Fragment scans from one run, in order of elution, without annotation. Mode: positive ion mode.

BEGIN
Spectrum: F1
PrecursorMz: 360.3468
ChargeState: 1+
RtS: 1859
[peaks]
(342.278 | 439)|(336.834 | 29)|(319.835 | 47)|(316.262 | 26)|(304.080 | 84)|(303.078 | 31)|(268.301 | 41)|(239.988 | 24)|(206.151 | 28)|(204.136 | 29)|
(201.019 | 24)|(192.109 | 320)|(191.106 | 999)|(184.018 | 22)|(115.075 | 107)|(109.101 | 27)|(106.898 | 36)|(97.101 | 35)|(97.065 | 40)|(95.085 | 30)|
(91.054 | 23)
END

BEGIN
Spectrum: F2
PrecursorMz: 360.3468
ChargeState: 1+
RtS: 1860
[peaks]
(360.348 | 631)|(343.264 | 227)|(342.313 | 301)|(319.240 | 72)|(307.212 | 72)|(305.140 | 628)|(304.112 | 92)|(300.893 | 27)|(275.210 | 28)|(263.261 | 45)|
(235.291 | 24)|(232.201 | 26)|(192.152 | 76)|(191.150 | 111)|(155.147 | 34)|(151.182 | 54)|(143.077 | 23)|(141.142 | 26)|(137.140 | 25)|(133.084 | 23)|
(127.027 | 45)|(125.152 | 28)|(123.074 | 41)|(115.004 | 999)|(111.123 | 59)|(99.089 | 48)|(97.072 | 96)|(85.096 | 134)
END

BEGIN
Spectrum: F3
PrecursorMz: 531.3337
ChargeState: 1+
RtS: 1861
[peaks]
(499.296 | 50)|(475.259 | 999)|(473.374 | 29)|(457.250 | 40)|(446.366 | 29)|(443.232 | 263)|(441.254 | 200)|(419.295 | 66)|(419.197 | 153)|(418.291 | 172)|
(401.187 | 84)|(387.169 | 32)|(385.190 | 47)|(345.122 | 76)|(309.160 | 650)|(307.075 | 33)|(305.093 | 34)|(293.129 | 56)|(289.060 | 31)|(264.913 | 43)|
(253.098 | 56)|(206.165 | 29)|(191.142 | 46)|(137.096 | 29)|(135.080 | 35)|(123.081 | 38)|(109.101 | 62)|(95.085 | 47)
END

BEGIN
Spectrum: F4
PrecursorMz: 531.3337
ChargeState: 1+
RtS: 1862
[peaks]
(521.875 | 14)|(514.485 | 41)|(513.540 | 181)|(512.672 | 25)|(499.479 | 18)|(497.450 | 19)|(495.534 | 18)|(487.443 | 16)|(476.353 | 12)|(475.311 | 999)|
(473.516 | 57)|(471.302 | 53)|(457.395 | 34)|(446.411 | 20)|(443.326 | 10)|(441.392 | 62)|(419.354 | 22)|(418.463 | 46)|(417.330 | 12)|(404.461 | 11)|
(401.356 | 33)|(345.294 | 12)|(311.272 | 12)|(309.307 | 29)|(195.205 | 12)
END

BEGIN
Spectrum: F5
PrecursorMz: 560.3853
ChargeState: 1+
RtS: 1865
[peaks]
(551.660 | 105)|(549.132 | 46)|(544.103 | 51)|(543.458 | 999)|(542.505 | 852)|(541.545 | 363)|(530.361 | 50)|(528.576 | 99)|(525.496 | 171)|(524.456 | 89)|
(523.585 | 64)|(516.518 | 113)|(514.615 | 114)|(507.351 | 47)|(503.459 | 50)|(502.495 | 222)|(501.460 | 199)|(500.552 | 236)|(499.566 | 58)|(497.345 | 137)|
(487.540 | 45)|(475.260 | 51)|(473.448 | 329)|(472.403 | 54)|(448.541 | 144)|(443.392 | 67)|(417.365 | 45)|(348.256 | 53)
END

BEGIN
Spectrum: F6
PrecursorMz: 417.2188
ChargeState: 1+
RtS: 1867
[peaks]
(399.442 | 79)|(398.660 | 29)|(375.181 | 95)|(363.214 | 135)|(362.325 | 23)|(361.168 | 999)|(359.308 | 11)|(319.108 | 63)|(305.078 | 50)|(291.260 | 11)
END

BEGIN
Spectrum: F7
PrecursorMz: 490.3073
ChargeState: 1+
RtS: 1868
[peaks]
(474.080 | 21)|(473.361 | 582)|(472.394 | 999)|(462.324 | 27)|(455.428 | 204)|(447.540 | 40)|(446.416 | 35)|(444.408 | 34)|(434.294 | 126)|(433.407 | 53)|
(432.400 | 72)|(430.439 | 60)|(429.470 | 39)|(427.343 | 21)|(420.476 | 30)|(417.448 | 29)|(416.473 | 83)|(415.667 | 25)|(402.274 | 56)|(400.084 | 22)|
(399.202 | 58)|(390.176 | 31)|(377.326 | 28)|(371.293 | 27)|(364.351 | 27)|(305.268 | 20)|(295.213 | 23)|(123.156 | 20)
END

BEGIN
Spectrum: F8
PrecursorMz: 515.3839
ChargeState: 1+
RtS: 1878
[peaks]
(507.435 | 69)|(499.435 | 55)|(498.413 | 539)|(497.372 | 999)|(483.489 | 90)|(479.689 | 89)|(473.437 | 181)|(471.504 | 120)|(469.412 | 56)|(459.352 | 583)|
(457.165 | 204)|(455.257 | 102)|(441.312 | 105)|(433.280 | 45)|(431.349 | 64)|(427.312 | 79)|(407.380 | 54)|(403.322 | 211)|(398.482 | 84)|(389.293 | 75)|
(385.302 | 48)|(384.384 | 62)|(383.230 | 69)|(377.396 | 47)|(327.242 | 70)|(313.213 | 45)|(309.255 | 47)|(225.122 | 48)
END

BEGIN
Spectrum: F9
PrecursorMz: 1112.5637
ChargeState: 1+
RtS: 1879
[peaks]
(1100.378 | 248)|(1096.100 | 821)|(1095.129 | 326)|(1094.351 | 967)|(1080.933 | 264)|(1064.015 | 259)|(1028.458 | 470)|(1027.839 | 504)|(1024.498 | 564)|(980.165 | 788)|
(969.892 | 378)|(962.652 | 383)|(940.948 | 569)|(836.628 | 516)|(817.688 | 407)|(799.784 | 246)|(783.839 | 339)|(775.040 | 456)|(723.319 | 277)|(711.711 | 604)|
(691.750 | 447)|(610.369 | 354)|(561.556 | 337)|(525.505 | 555)|(393.293 | 332)|(323.270 | 305)|(310.214 | 669)|(309.271 | 999)
END

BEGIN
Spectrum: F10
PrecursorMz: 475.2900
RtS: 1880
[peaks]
(458.360 | 539)|(457.356 | 113)|(419.960 | 40)|(419.251 | 999)|(418.291 | 856)|(417.260 | 134)
END

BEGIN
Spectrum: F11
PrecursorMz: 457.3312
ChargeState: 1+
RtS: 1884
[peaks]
(440.440 | 35)|(439.431 | 87)|(438.749 | 10)|(429.371 | 12)|(401.365 | 49)|(397.337 | 15)|(383.360 | 11)|(332.095 | 17)|(331.222 | 999)|(329.880 | 18)|
(237.247 | 11)|(195.119 | 119)
END

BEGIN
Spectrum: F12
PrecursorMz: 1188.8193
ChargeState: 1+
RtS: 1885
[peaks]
(1171.900 | 999)|(1170.496 | 57)|(1169.638 | 37)|(1144.777 | 53)|(1101.943 | 65)|(945.836 | 148)|(921.741 | 46)|(883.967 | 96)|(795.671 | 51)|(784.856 | 56)|
(689.718 | 52)|(663.587 | 43)|(645.623 | 59)|(617.592 | 33)|(575.510 | 53)|(569.603 | 37)|(551.472 | 36)|(531.447 | 55)|(529.585 | 47)|(487.345 | 33)|
(481.478 | 47)|(437.192 | 36)|(403.427 | 46)|(381.339 | 44)|(359.421 | 218)|(315.301 | 59)|(271.280 | 107)|(255.300 | 79)
END

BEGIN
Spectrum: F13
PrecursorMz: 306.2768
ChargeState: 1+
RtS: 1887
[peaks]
(303.298 | 68)|(290.028 | 103)|(289.177 | 200)|(288.303 | 999)|(279.198 | 104)|(271.126 | 153)|(265.078 | 120)|(264.168 | 388)|(263.090 | 78)|(252.139 | 212)|
(251.095 | 66)|(250.105 | 148)|(241.260 | 47)|(224.213 | 77)|(223.159 | 111)|(222.278 | 59)|(207.220 | 264)|(206.194 | 45)|(204.251 | 80)|(187.094 | 41)|
(181.138 | 76)|(179.133 | 95)|(166.125 | 367)|(139.006 | 53)|(138.104 | 53)|(136.113 | 66)|(131.026 | 60)|(126.093 | 64)
END

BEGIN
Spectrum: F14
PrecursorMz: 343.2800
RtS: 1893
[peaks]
(333.207 | 27)|(325.328 | 999)|(325.247 | 48)|(301.328 | 181)|(299.313 | 83)|(298.312 | 28)|(291.274 | 27)|(283.318 | 477)|(282.315 | 45)|(269.303 | 93)|
(259.168 | 38)|(255.122 | 74)|(251.887 | 31)|(245.745 | 31)|(243.099 | 53)|(241.085 | 53)|(231.172 | 53)|(217.158 | 61)|(217.122 | 33)|(211.094 | 47)|
(183.063 | 46)|(175.110 | 49)|(149.059 | 110)|(135.079 | 41)|(123.117 | 48)|(111.116 | 33)|(109.101 | 58)|(97.101 | 36)
END

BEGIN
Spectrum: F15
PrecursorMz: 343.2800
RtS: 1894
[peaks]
(326.276 | 65)|(325.320 | 999)|(311.308 | 45)|(307.298 | 64)|(299.344 | 92)|(297.298 | 42)|(287.280 | 69)|(285.211 | 25)|(273.212 | 34)|(271.226 | 34)|
(269.320 | 76)|(259.239 | 63)|(256.062 | 23)|(255.198 | 20)|(243.155 | 49)|(231.143 | 689)|(229.089 | 23)|(221.266 | 19)|(217.274 | 48)|(213.023 | 20)|
(205.203 | 24)|(191.198 | 26)|(155.134 | 24)|(149.026 | 25)|(135.114 | 27)|(119.052 | 220)|(113.141 | 29)|(101.031 | 50)
END

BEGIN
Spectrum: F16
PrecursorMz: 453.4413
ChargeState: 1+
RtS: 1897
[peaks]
(438.481 | 48)|(436.411 | 341)|(435.418 | 999)|(421.491 | 89)|(417.470 | 55)|(412.334 | 42)|(411.367 | 71)|(408.393 | 40)|(407.361 | 100)|(397.363 | 193)|
(395.329 | 134)|(394.352 | 43)|(393.411 | 136)|(391.239 | 45)|(379.376 | 55)|(369.245 | 62)|(365.298 | 54)|(353.359 | 51)|(351.250 | 99)|(331.279 | 56)|
(327.175 | 83)|(323.362 | 47)|(267.244 | 51)|(265.264 | 63)|(243.197 | 43)|(233.086 | 798)|(209.016 | 43)|(191.086 | 187)
END

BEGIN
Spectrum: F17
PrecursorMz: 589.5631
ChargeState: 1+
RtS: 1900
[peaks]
(573.524 | 158)|(572.484 | 346)|(571.474 | 990)|(561.419 | 55)|(557.387 | 78)|(554.446 | 64)|(553.421 | 65)|(544.458 | 55)|(543.537 | 75)|(532.571 | 68)|
(531.462 | 354)|(529.481 | 155)|(526.538 | 54)|(504.972 | 84)|(503.723 | 66)|(502.576 | 518)|(487.482 | 83)|(485.545 | 60)|(477.510 | 137)|(471.474 | 75)|
(461.340 | 61)|(458.450 | 98)|(457.480 | 80)|(399.445 | 92)|(383.277 | 55)|(313.250 | 67)|(311.295 | 314)|(306.239 | 999)
END

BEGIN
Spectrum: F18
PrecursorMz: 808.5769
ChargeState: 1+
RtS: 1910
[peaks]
(255.231 | 11)|(227.200 | 996)|(199.168 | 999)|(184.073 | 166)|(155.070 | 15)|(146.981 | 12)|(111.044 | 26)|(99.044 | 15)
END

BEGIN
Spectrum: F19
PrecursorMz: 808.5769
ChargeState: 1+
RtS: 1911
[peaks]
(791.659 | 535)|(790.557 | 64)|(750.693 | 14)|(749.694 | 133)|(748.705 | 16)|(723.692 | 18)|(721.710 | 35)|(625.656 | 22)|(623.557 | 18)|(593.541 | 16)|
(531.496 | 23)|(503.439 | 18)|(487.436 | 55)|(485.424 | 12)|(459.308 | 43)|(381.355 | 12)|(359.308 | 17)|(331.333 | 20)|(243.123 | 12)|(227.837 | 19)|
(227.153 | 999)|(199.078 | 649)|(184.055 | 49)
END

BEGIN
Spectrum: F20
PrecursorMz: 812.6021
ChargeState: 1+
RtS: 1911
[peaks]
(627.531 | 12)|(605.547 | 43)|(265.252 | 10)|(227.200 | 999)|(207.997 | 262)|(199.168 | 960)|(184.073 | 68)|(133.086 | 10)|(120.966 | 86)|(110.021 | 19)|
(109.101 | 15)|(95.085 | 28)
END

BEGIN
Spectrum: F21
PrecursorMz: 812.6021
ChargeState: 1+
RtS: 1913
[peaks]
(795.643 | 138)|(794.749 | 67)|(777.775 | 12)|(776.775 | 16)|(754.693 | 14)|(753.663 | 36)|(752.748 | 12)|(727.447 | 12)|(725.663 | 329)|(714.681 | 175)|
(645.652 | 21)|(627.749 | 684)|(613.693 | 19)|(605.666 | 320)|(528.287 | 17)|(454.302 | 28)|(403.359 | 12)|(359.389 | 35)|(331.318 | 54)|(271.204 | 40)|
(243.203 | 38)|(228.029 | 24)|(227.157 | 999)|(208.768 | 13)|(207.938 | 259)|(199.831 | 21)|(199.180 | 659)|(184.103 | 25)
END

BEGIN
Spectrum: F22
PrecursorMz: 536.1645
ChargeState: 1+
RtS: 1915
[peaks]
(503.106 | 25)|(476.869 | 54)|(417.855 | 49)|(415.035 | 476)|(399.005 | 12)|(377.351 | 19)|(363.337 | 27)|(359.028 | 163)|(358.844 | 13)|(355.069 | 28)|
(344.975 | 211)|(341.017 | 89)|(326.965 | 50)|(320.918 | 14)|(299.061 | 999)|(297.083 | 17)|(283.027 | 11)|(281.050 | 614)|(239.094 | 68)|(225.042 | 33)|
(223.063 | 102)|(221.083 | 110)|(167.055 | 151)|(149.044 | 505)|(147.065 | 32)
END

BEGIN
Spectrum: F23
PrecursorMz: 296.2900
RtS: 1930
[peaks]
(279.294 | 205)|(278.295 | 999)|(268.329 | 28)|(260.318 | 128)|(243.204 | 32)|(241.130 | 52)|(240.246 | 849)|(227.084 | 44)|(226.219 | 946)|(222.215 | 61)|
(212.251 | 778)|(184.188 | 603)|(181.110 | 113)|(179.211 | 74)|(170.204 | 485)|(167.213 | 51)|(166.018 | 43)|(156.105 | 273)|(152.090 | 73)|(142.096 | 152)|
(128.108 | 125)|(125.110 | 325)|(111.090 | 516)|(99.130 | 54)|(97.112 | 722)|(71.032 | 84)
END

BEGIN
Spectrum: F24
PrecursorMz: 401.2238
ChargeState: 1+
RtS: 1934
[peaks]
(384.343 | 44)|(383.412 | 316)|(382.394 | 77)|(373.295 | 17)|(359.419 | 26)|(356.320 | 16)|(355.261 | 53)|(346.250 | 91)|(345.180 | 999)|(343.293 | 26)|
(341.298 | 18)|(338.367 | 15)|(331.348 | 21)|(312.357 | 34)|(311.329 | 150)|(301.284 | 18)|(300.330 | 20)|(299.291 | 21)|(289.215 | 19)|(275.330 | 29)|
(257.260 | 14)|(243.271 | 13)|(229.238 | 20)|(217.188 | 26)|(193.235 | 19)|(191.221 | 20)|(189.100 | 13)|(149.090 | 16)
END

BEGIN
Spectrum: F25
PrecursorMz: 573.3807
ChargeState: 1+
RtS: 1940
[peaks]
(512.405 | 515)|(477.444 | 186)|(461.345 | 999)|(419.343 | 251)|(349.691 | 198)|(333.911 | 209)|(231.128 | 186)|(204.101 | 516)|(198.076 | 196)|(181.997 | 182)|
(177.088 | 191)|(147.103 | 170)|(123.117 | 209)|(119.084 | 176)
END

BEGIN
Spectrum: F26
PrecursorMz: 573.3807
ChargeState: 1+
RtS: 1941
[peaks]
(565.219 | 168)|(563.944 | 156)|(556.382 | 479)|(555.464 | 999)|(554.443 | 242)|(541.592 | 127)|(538.437 | 131)|(537.383 | 332)|(531.578 | 81)|(529.560 | 151)|
(517.428 | 242)|(515.518 | 252)|(514.446 | 97)|(513.416 | 428)|(512.434 | 292)|(499.489 | 82)|(497.435 | 126)|(489.457 | 84)|(488.487 | 96)|(486.779 | 101)|
(485.502 | 85)|(472.520 | 89)|(461.454 | 310)|(457.450 | 104)|(365.369 | 95)|(357.200 | 84)|(255.200 | 89)|(203.233 | 86)
END

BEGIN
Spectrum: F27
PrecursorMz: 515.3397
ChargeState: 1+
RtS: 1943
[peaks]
(497.316 | 39)|(459.264 | 999)|(441.254 | 320)|(403.202 | 199)|(385.192 | 33)|(347.139 | 43)
END

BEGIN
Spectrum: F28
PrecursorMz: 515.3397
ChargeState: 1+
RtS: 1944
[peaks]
(498.429 | 22)|(497.438 | 114)|(460.273 | 23)|(459.349 | 999)|(441.330 | 210)
END

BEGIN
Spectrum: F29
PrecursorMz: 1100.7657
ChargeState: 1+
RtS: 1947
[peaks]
(1084.794 | 14)|(1083.792 | 467)|(1082.445 | 21)|(1070.192 | 18)|(1022.679 | 13)|(1015.798 | 16)|(901.699 | 31)|(857.637 | 75)|(751.765 | 13)|(707.657 | 19)|
(645.543 | 18)|(619.522 | 44)|(575.337 | 32)|(531.513 | 52)|(509.351 | 15)|(491.371 | 14)|(487.364 | 27)|(469.462 | 20)|(465.487 | 40)|(425.383 | 18)|
(381.309 | 21)|(375.260 | 21)|(359.362 | 118)|(331.203 | 23)|(287.151 | 17)|(271.203 | 97)|(227.830 | 17)|(227.118 | 999)
END

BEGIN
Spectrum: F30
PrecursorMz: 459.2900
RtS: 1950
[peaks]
(441.254 | 59)|(403.315 | 11)|(403.231 | 999)|(402.226 | 317)|(401.221 | 24)|(385.189 | 13)|(347.142 | 32)|(346.159 | 12)|(149.059 | 20)|(123.117 | 12)
END

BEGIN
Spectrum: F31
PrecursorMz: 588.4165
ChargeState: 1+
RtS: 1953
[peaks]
(571.478 | 640)|(570.482 | 999)|(560.691 | 72)|(557.591 | 68)|(556.673 | 66)|(553.439 | 147)|(552.565 | 90)|(544.551 | 109)|(543.527 | 50)|(542.486 | 63)|
(532.435 | 50)|(529.464 | 83)|(528.469 | 108)|(526.440 | 50)|(511.587 | 58)|(503.341 | 96)|(501.465 | 67)|(489.397 | 106)|(487.194 | 61)|(476.559 | 98)|
(466.699 | 50)|(461.497 | 70)|(457.463 | 89)|(434.423 | 79)|(433.269 | 49)|(381.433 | 56)|(339.346 | 52)|(132.061 | 540)
END

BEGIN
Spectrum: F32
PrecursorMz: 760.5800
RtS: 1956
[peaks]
(751.941 | 55)|(743.601 | 131)|(742.708 | 88)|(724.471 | 27)|(702.574 | 25)|(701.667 | 24)|(700.606 | 26)|(575.568 | 168)|(547.429 | 37)|(506.206 | 55)|
(505.249 | 257)|(504.191 | 128)|(503.275 | 91)|(496.466 | 32)|(432.293 | 36)|(431.167 | 149)|(430.153 | 87)|(429.248 | 72)|(357.114 | 24)|(356.102 | 48)|
(341.108 | 49)|(321.241 | 26)|(283.103 | 140)|(282.065 | 138)|(281.073 | 249)|(255.197 | 24)|(185.089 | 25)|(184.084 | 999)
END

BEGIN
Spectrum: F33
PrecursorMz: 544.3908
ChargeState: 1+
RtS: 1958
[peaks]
(535.293 | 59)|(529.021 | 61)|(527.496 | 526)|(526.575 | 999)|(525.524 | 202)|(512.469 | 109)|(509.293 | 262)|(507.914 | 59)|(501.529 | 79)|(498.532 | 148)|
(497.543 | 69)|(488.470 | 311)|(487.561 | 89)|(486.480 | 144)|(484.354 | 98)|(481.492 | 156)|(459.142 | 65)|(458.136 | 72)|(457.352 | 829)|(442.488 | 63)|
(432.362 | 133)|(430.208 | 89)|(404.309 | 81)|(389.433 | 57)|(383.467 | 109)|(355.408 | 140)|(323.357 | 62)|(227.196 | 105)
END

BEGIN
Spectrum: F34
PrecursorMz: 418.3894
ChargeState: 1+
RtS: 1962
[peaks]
(401.373 | 257)|(400.345 | 288)|(390.404 | 24)|(383.458 | 32)|(382.407 | 25)|(372.399 | 39)|(362.226 | 764)|(361.253 | 41)|(358.301 | 41)|(335.398 | 28)|
(333.415 | 37)|(297.364 | 75)|(287.341 | 38)|(221.271 | 26)|(191.228 | 67)|(177.188 | 41)|(163.196 | 29)|(155.176 | 25)|(153.077 | 23)|(149.168 | 45)|
(132.113 | 44)|(131.065 | 999)|(125.135 | 53)|(121.097 | 28)|(113.028 | 245)|(111.092 | 37)|(97.126 | 24)|(95.048 | 30)
END

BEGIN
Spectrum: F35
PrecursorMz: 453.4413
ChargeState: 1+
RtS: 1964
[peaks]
(444.402 | 36)|(438.510 | 48)|(436.429 | 252)|(435.385 | 999)|(421.519 | 44)|(417.496 | 127)|(411.457 | 61)|(407.398 | 37)|(397.329 | 88)|(395.308 | 62)|
(394.346 | 31)|(393.281 | 121)|(389.469 | 53)|(379.427 | 33)|(369.222 | 52)|(365.453 | 29)|(356.195 | 32)|(349.329 | 27)|(339.253 | 43)|(331.317 | 36)|
(327.217 | 65)|(323.163 | 28)|(322.384 | 32)|(299.290 | 29)|(239.231 | 41)|(233.192 | 55)|(191.138 | 34)|(109.091 | 30)
END

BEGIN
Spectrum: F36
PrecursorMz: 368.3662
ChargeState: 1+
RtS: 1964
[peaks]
(350.340 | 49)|(340.356 | 999)|(326.341 | 60)|(323.330 | 55)|(322.345 | 21)|(308.330 | 43)|(295.299 | 173)|(284.294 | 43)|(239.236 | 28)|(137.132 | 14)|
(130.086 | 10)|(123.117 | 30)|(111.116 | 18)|(109.101 | 43)|(97.101 | 22)|(95.085 | 45)
END

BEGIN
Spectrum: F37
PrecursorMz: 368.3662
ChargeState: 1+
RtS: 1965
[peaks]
(351.271 | 19)|(350.351 | 243)|(341.288 | 28)|(340.416 | 999)|(333.344 | 11)|(327.100 | 16)|(295.326 | 89)|(294.360 | 14)|(284.348 | 49)
END

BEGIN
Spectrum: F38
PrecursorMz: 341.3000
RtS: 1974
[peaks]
(323.358 | 135)|(305.247 | 14)|(286.137 | 27)|(285.325 | 999)|(267.294 | 453)|(265.335 | 15)|(249.284 | 110)|(247.299 | 14)|(229.252 | 18)|(215.232 | 18)|
(201.205 | 24)|(193.244 | 28)|(179.229 | 32)|(167.163 | 15)|(165.166 | 46)|(155.187 | 12)|(151.121 | 48)|(137.181 | 109)|(125.118 | 38)|(123.139 | 135)|
(111.121 | 130)|(109.123 | 162)|(103.107 | 13)|(99.129 | 14)|(97.119 | 152)|(95.091 | 159)|(83.075 | 69)|(81.111 | 72)
END

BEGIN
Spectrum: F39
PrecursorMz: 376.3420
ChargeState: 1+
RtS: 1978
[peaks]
(360.341 | 36)|(359.282 | 999)|(358.396 | 665)|(341.270 | 281)|(340.380 | 37)|(334.247 | 59)|(320.294 | 141)|(319.182 | 34)|(316.266 | 73)|(315.380 | 28)|
(313.252 | 57)|(302.178 | 44)|(301.276 | 48)|(299.180 | 54)|(294.266 | 46)|(293.264 | 48)|(292.210 | 96)|(289.096 | 34)|(250.241 | 62)|(241.230 | 33)|
(234.168 | 33)|(206.128 | 27)|(194.211 | 35)|(157.113 | 72)|(151.114 | 61)|(140.929 | 27)|(123.060 | 34)|(99.106 | 52)
END

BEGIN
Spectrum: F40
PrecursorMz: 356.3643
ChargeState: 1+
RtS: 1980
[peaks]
(338.341 | 999)|(326.342 | 25)|(325.332 | 15)|(324.326 | 19)|(312.321 | 14)|(310.346 | 121)|(310.310 | 48)|(309.316 | 28)|(296.330 | 101)|(295.299 | 875)|
(287.006 | 16)|(286.009 | 136)|(285.008 | 41)|(284.294 | 21)|(282.314 | 90)|(268.300 | 15)|(267.996 | 14)|(230.128 | 11)|(137.131 | 13)|(123.116 | 20)|
(111.117 | 28)|(109.101 | 32)|(100.075 | 33)|(97.101 | 47)|(95.085 | 28)|(90.091 | 17)
END

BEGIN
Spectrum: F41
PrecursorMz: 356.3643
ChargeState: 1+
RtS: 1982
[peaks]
(340.111 | 12)|(339.312 | 73)|(338.413 | 999)|(321.278 | 10)|(311.307 | 41)|(309.357 | 35)|(296.327 | 37)|(295.359 | 299)|(282.338 | 18)|(269.053 | 21)|
(268.190 | 25)|(267.262 | 21)|(227.260 | 15)
END

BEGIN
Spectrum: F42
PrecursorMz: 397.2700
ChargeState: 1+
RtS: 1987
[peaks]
(380.399 | 181)|(379.312 | 999)|(378.334 | 765)|(369.403 | 302)|(368.407 | 533)|(361.376 | 279)|(360.417 | 335)|(354.376 | 448)|(352.423 | 151)|(351.396 | 213)|
(341.316 | 520)|(340.335 | 149)|(339.384 | 132)|(338.224 | 119)|(337.257 | 187)|(336.371 | 122)|(323.339 | 383)|(309.197 | 100)|(194.155 | 133)|(193.224 | 144)|
(166.157 | 113)|(165.132 | 106)|(152.152 | 143)|(151.116 | 228)|(137.125 | 104)|(125.168 | 101)|(123.085 | 169)|(109.147 | 156)
END

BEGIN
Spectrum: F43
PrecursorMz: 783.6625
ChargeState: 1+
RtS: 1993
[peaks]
(781.708 | 17)|(769.403 | 15)|(724.494 | 75)|(654.556 | 16)|(605.550 | 19)|(600.503 | 180)|(599.499 | 35)|(578.520 | 125)|(447.748 | 16)|(425.036 | 14)|
(407.459 | 15)|(339.331 | 15)|(207.996 | 32)|(195.102 | 15)|(185.077 | 140)|(184.073 | 999)|(146.981 | 333)|(124.999 | 30)
END

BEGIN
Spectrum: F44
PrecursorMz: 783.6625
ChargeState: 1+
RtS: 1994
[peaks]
(783.669 | 377)|(775.045 | 131)|(766.643 | 72)|(765.573 | 442)|(752.992 | 38)|(751.602 | 36)|(747.550 | 121)|(735.686 | 76)|(727.408 | 49)|(725.739 | 105)|
(724.648 | 999)|(723.616 | 156)|(720.748 | 33)|(709.670 | 53)|(707.735 | 37)|(695.768 | 33)|(691.574 | 52)|(686.781 | 44)|(667.668 | 33)|(627.652 | 48)|
(605.558 | 60)|(600.749 | 173)|(599.679 | 64)|(577.477 | 37)|(565.482 | 41)|(499.335 | 43)|(425.183 | 44)|(184.127 | 92)
END

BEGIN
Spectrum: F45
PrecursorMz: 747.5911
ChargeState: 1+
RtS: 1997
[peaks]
(747.589 | 999)|(481.330 | 22)|(463.319 | 5)|(407.293 | 26)|(184.073 | 29)
END

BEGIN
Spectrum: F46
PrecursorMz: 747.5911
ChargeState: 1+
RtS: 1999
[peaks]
(629.740 | 144)|(481.433 | 271)|(463.467 | 127)|(408.377 | 147)|(407.378 | 999)|(406.387 | 203)
END

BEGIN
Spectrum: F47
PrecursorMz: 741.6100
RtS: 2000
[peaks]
(741.613 | 491)|(724.684 | 195)|(723.592 | 233)|(709.663 | 55)|(707.753 | 40)|(706.739 | 999)|(705.621 | 83)|(703.686 | 115)|(696.588 | 60)|(695.714 | 35)|
(685.588 | 50)|(683.621 | 53)|(682.692 | 103)|(681.725 | 155)|(667.558 | 85)|(643.720 | 81)|(623.492 | 32)|(621.118 | 27)|(609.434 | 40)|(607.644 | 45)|
(534.197 | 28)|(519.366 | 27)|(475.351 | 39)|(459.275 | 145)|(457.289 | 70)|(440.461 | 110)|(401.391 | 116)|(270.327 | 62)
END

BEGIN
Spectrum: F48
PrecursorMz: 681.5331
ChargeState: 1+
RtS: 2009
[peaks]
(663.627 | 132)|(662.938 | 21)|(651.657 | 28)|(625.603 | 22)|(623.446 | 14)|(621.596 | 13)|(415.328 | 30)|(398.321 | 13)|(397.297 | 542)|(379.293 | 34)|
(367.254 | 17)|(341.306 | 23)|(324.311 | 24)|(323.269 | 999)
END

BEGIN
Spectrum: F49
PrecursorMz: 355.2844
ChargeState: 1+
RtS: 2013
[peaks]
(337.328 | 22)|(336.361 | 19)|(336.326 | 28)|(324.326 | 42)|(313.328 | 48)|(312.325 | 68)|(299.163 | 999)|(296.330 | 107)|(295.300 | 24)|(294.320 | 17)|
(285.009 | 195)|(282.314 | 17)|(266.998 | 30)|(243.100 | 20)|(242.245 | 20)|(233.153 | 646)|(177.090 | 120)|(149.059 | 101)|(137.132 | 17)|(127.112 | 19)|
(123.117 | 24)|(111.116 | 18)|(109.101 | 42)|(97.101 | 35)|(95.085 | 49)
END

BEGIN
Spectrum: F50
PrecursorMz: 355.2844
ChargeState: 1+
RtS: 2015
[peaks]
(355.279 | 910)|(338.386 | 61)|(337.294 | 418)|(336.338 | 100)|(327.388 | 26)|(323.293 | 25)|(319.099 | 46)|(313.318 | 92)|(310.303 | 36)|(309.359 | 45)|
(299.167 | 504)|(297.172 | 29)|(296.351 | 89)|(295.211 | 109)|(285.186 | 21)|(281.236 | 47)|(267.059 | 64)|(257.186 | 21)|(255.137 | 41)|(243.110 | 999)|
(242.298 | 73)|(239.232 | 22)|(233.103 | 195)|(229.119 | 25)|(225.207 | 22)|(201.053 | 23)|(131.012 | 294)|(113.027 | 121)
END

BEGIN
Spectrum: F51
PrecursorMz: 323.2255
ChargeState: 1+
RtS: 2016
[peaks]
(323.225 | 999)|(305.282 | 7)|(137.132 | 9)|(123.117 | 16)|(111.117 | 7)|(109.101 | 18)|(97.101 | 9)|(95.085 | 16)
END

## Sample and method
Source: Homo sapiens
Mass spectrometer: LTQ Orbitrap Velos
Preparation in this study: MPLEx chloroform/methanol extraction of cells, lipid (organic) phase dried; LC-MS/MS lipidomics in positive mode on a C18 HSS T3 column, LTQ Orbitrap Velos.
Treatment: mock infection (control)
Material: primary lung fibroblasts
Time: 12 h
Method: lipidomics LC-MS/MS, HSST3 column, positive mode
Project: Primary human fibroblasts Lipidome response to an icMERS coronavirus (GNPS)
